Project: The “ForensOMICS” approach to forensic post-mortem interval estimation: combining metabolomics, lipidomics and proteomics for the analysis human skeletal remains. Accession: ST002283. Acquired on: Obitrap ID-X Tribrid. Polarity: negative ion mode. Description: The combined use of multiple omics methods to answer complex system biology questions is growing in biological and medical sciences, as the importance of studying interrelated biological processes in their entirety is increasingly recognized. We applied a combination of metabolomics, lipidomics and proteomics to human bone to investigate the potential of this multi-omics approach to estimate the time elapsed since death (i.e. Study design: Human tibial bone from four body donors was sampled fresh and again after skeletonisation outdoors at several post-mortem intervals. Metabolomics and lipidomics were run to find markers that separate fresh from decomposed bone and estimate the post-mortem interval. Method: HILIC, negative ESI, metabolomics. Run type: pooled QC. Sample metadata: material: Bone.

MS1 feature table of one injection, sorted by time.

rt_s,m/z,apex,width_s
123,569.477,7.5e4,9
123,1122.721,6.4e4,2
123,797.513,6.3e4,7
123,787.525,6.2e4,2
123,1008.709,6.1e4,5
123,603.424,5.1e4,5
123,669.502,5.1e4,6
123,374.268,5.0e4,7
123,353.214,2.4e5,11
123,355.284,2.3e5,12
123,606.443,2.1e5,23
123,469.282,1.5e5,5
123,469.351,1.5e5,8
123,941.736,1.4e5,5
123,465.054,1.3e5,6
123,771.531,1.0e5,4
123,579.425,1.0e5,22
123,651.504,1.0e5,9
123,455.336,8.8e4,11
123,701.554,7.0e4,13
123,1074.720,6.4e4,4
123,942.497,6.4e4,7
123,601.478,5.8e4,4
123,1088.736,5.7e4,4
123,427.200,5.7e4,15
123,575.067,5.1e4,4
123,608.290,5.0e4,7
123,371.258,4.8e4,6
123,731.438,4.7e4,5
123,353.287,4.7e4,11
123,597.303,4.6e4,5
123,631.011,4.6e4,11
124,596.999,2.1e5,5
124,869.268,1.0e5,5
124,431.030,1.0e5,10
124,845.511,1.0e5,7
124,734.515,1.0e5,6
124,429.299,9.8e4,11
124,457.280,8.5e4,5
124,463.288,8.5e4,11
